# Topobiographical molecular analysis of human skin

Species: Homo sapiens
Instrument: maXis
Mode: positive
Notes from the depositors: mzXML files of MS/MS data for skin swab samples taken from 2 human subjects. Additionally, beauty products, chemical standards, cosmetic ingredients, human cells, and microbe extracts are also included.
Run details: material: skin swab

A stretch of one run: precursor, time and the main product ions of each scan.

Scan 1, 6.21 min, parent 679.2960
319.198:31 335.126:33 337.105:343 338.108:94 365.136:999 366.140:264 367.142:73

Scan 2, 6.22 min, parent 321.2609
146.995:358 148.125:343 153.164:626 177.061:373 183.141:388 185.154:343 195.107:343 208.062:433 253.028:388 263.237:999 275.202:611 283.248:403 296.697:358 297.192:403 303.230:447 304.240:492 305.722:358 308.715:417

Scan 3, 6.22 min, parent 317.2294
105.032:161 105.068:102 109.100:88 119.085:113 128.992:102 131.081:91 149.060:999 150.066:154 151.031:95 151.106:95 152.125:117 193.152:91 221.224:113 245.224:143 263.237:256 264.943:91 275.704:91 285.166:95

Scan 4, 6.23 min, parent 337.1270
110.979:126 111.115:96 114.092:91 127.076:91 132.015:96 137.066:109 151.104:100 157.086:113 161.132:91 211.030:178 213.219:91 215.165:91 218.195:109 221.112:91 221.156:91 245.149:130 295.168:352 335.125:999

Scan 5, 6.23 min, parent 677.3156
191.142:31 319.191:31 337.105:355 338.109:66 343.151:37 365.137:999 366.141:177 675.366:32

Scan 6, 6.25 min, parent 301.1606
109.104:181 113.063:333 123.118:188 151.147:174 162.141:159 163.078:152 172.991:188 180.183:188 201.177:152 223.052:159 239.197:152 245.077:999 246.081:188 258.264:181 263.240:210 281.121:188 298.781:166 299.101:159

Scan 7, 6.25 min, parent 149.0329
105.032:999 105.072:218 108.056:333 112.957:218 115.058:218 121.028:520 122.039:218 123.968:250 128.014:229

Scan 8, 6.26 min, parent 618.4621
126.098:110 138.090:224 145.039:100 193.124:100 321.238:398 322.244:117 337.104:999 338.105:462 339.116:132 343.230:117 391.727:114 408.347:188 438.357:772 439.360:348 456.374:156 457.369:121 600.410:722 601.415:192

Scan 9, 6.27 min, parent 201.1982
97.103:188 101.060:195 103.075:999 104.076:282 107.085:201 109.104:228 110.103:168 111.118:181 117.093:382 121.100:295 123.115:422 125.096:188 131.107:288 138.078:174 145.124:523 159.096:282 159.139:456 181.160:262

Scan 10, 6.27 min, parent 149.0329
80.891:174 98.962:290 105.033:485 106.036:181 107.087:138 109.015:138 121.028:999 122.035:152 147.122:232

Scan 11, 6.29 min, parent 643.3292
227.200:100 365.136:999 366.140:224 367.142:52 381.120:56

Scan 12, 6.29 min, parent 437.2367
149.025:235 186.006:314 195.014:637 204.982:414 217.056:239 222.990:342 235.069:203 241.001:219 253.073:350 261.044:505 265.078:255 271.087:231 279.055:490 297.064:895 307.139:999 315.071:247 353.126:227 409.187:207

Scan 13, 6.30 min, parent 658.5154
177.113:105 217.053:129 224.966:105 227.200:999 228.203:132 235.066:105 236.065:97 253.078:164 254.082:132 271.084:97 381.126:91 383.201:107 398.112:132 399.109:158 471.342:97 641.446:322 642.450:177 656.499:129

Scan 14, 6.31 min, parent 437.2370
186.010:280 195.012:416 217.055:303 229.008:318 241.002:257 253.074:326 261.044:310 265.072:280 279.055:447 288.118:288 297.066:545 301.140:295 303.764:212 307.137:999 315.075:295 348.731:204 421.312:537 435.229:250

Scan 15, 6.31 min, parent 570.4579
105.035:38 107.087:42 133.084:50 149.023:231 205.086:121 227.201:999 228.204:175 279.159:159 295.227:37 359.281:55 360.288:33 553.394:228 554.394:115

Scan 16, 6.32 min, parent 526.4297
133.086:54 209.151:40 227.201:999 228.205:119 288.698:30 301.138:50 359.272:33 509.371:417 510.374:85 524.349:35 524.420:30

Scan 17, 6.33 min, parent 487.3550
97.064:605 99.084:605 105.072:684 133.100:605 161.096:684 188.098:605 266.171:605 273.043:605 306.180:657 313.276:999 346.210:684 356.207:631 468.353:631 469.306:631 472.348:631 473.372:710 485.338:657 485.787:631

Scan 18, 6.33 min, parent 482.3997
101.055:47 137.138:49 141.115:84 171.101:44 199.125:53 227.028:46 227.200:999 228.204:203 269.023:44 283.175:93 295.230:57 305.819:44 313.277:60 332.125:46 338.712:49 399.300:88 465.341:195 466.346:133

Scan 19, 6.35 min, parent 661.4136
223.124:69 287.158:60 307.110:56 313.273:82 319.145:76 337.093:91 346.229:56 348.241:58 365.136:999 366.138:274 367.142:89 368.030:67 379.149:65 401.236:58 560.743:60 623.439:71 659.434:82 659.490:93

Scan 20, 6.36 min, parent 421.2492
134.089:60 140.118:63 209.122:58 243.157:65 264.248:58 283.201:63 319.280:65 320.685:58 341.264:999 341.356:65 342.267:229 343.272:111 348.734:63 373.281:68 399.176:60 403.298:63 419.263:65 419.691:73

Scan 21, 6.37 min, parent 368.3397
88.078:51 97.008:68 106.086:999 107.088:81 123.115:47 131.005:58 173.127:49 174.139:47 177.132:58 209.093:51 245.226:83 263.237:81 275.198:77 307.264:297 324.338:56 327.202:58 365.135:62 366.141:695

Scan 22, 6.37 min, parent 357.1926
82.933:40 91.051:44 105.034:542 119.049:199 125.093:42 163.075:999 164.080:95 176.057:50 177.047:44 177.091:509 178.092:83 183.149:44 225.163:46 247.249:44 306.156:52 338.335:52 355.240:67 355.678:50

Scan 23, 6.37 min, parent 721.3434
124.075:52 151.082:59 184.068:65 223.109:50 227.124:55 265.144:50 341.265:89 350.228:50 365.136:875 366.141:231 379.152:999 380.158:287 421.231:55 422.222:61 481.317:63 511.143:50 517.315:59 639.752:57

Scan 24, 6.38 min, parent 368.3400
95.088:34 106.086:999 107.089:59 243.097:31 307.261:117 308.264:53 324.327:33 327.207:45 350.309:43 351.311:32 353.204:35 365.132:97 366.138:427

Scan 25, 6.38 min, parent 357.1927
91.055:77 105.033:309 119.048:202 163.075:999 164.080:35 177.090:203 187.147:33 227.208:35 265.248:35 319.220:42 338.340:39 355.278:57 355.375:44

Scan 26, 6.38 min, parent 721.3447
163.024:49 173.046:51 260.136:51 263.079:51 295.829:59 314.135:51 341.262:75 365.135:779 366.139:270 379.151:999 380.151:315 380.701:61 421.232:75 422.225:63 522.214:67 680.267:51 705.476:140 719.416:51

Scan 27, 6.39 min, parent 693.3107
131.085:65 133.068:70 145.101:116 163.073:67 177.111:127 236.153:70 294.978:67 305.252:67 320.738:70 337.100:356 353.196:105 379.150:999 380.156:505 394.182:65 397.285:65 505.351:70 648.299:70 690.423:76

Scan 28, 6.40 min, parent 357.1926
91.057:33 104.986:32 105.034:303 119.050:139 120.053:36 125.064:38 131.085:34 163.076:999 164.078:53 177.091:244 178.093:32 251.166:38 272.166:37 316.193:34 319.221:52 323.257:32 338.342:44 355.280:76

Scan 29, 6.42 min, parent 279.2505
91.054:65 109.100:117 121.101:136 135.116:140 136.119:64 147.120:62 149.024:999 149.131:73 150.026:86 153.127:317 154.129:109 181.124:72 233.227:106 234.237:69 243.203:76 251.237:93 261.221:95 277.192:107

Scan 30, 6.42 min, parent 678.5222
133.085:82 177.112:42 208.140:44 235.132:54 247.204:57 251.174:42 291.234:59 337.105:509 338.105:160 365.136:999 366.138:184 367.140:115 379.150:246 380.156:133 381.162:53 597.331:48 661.452:296 662.455:97
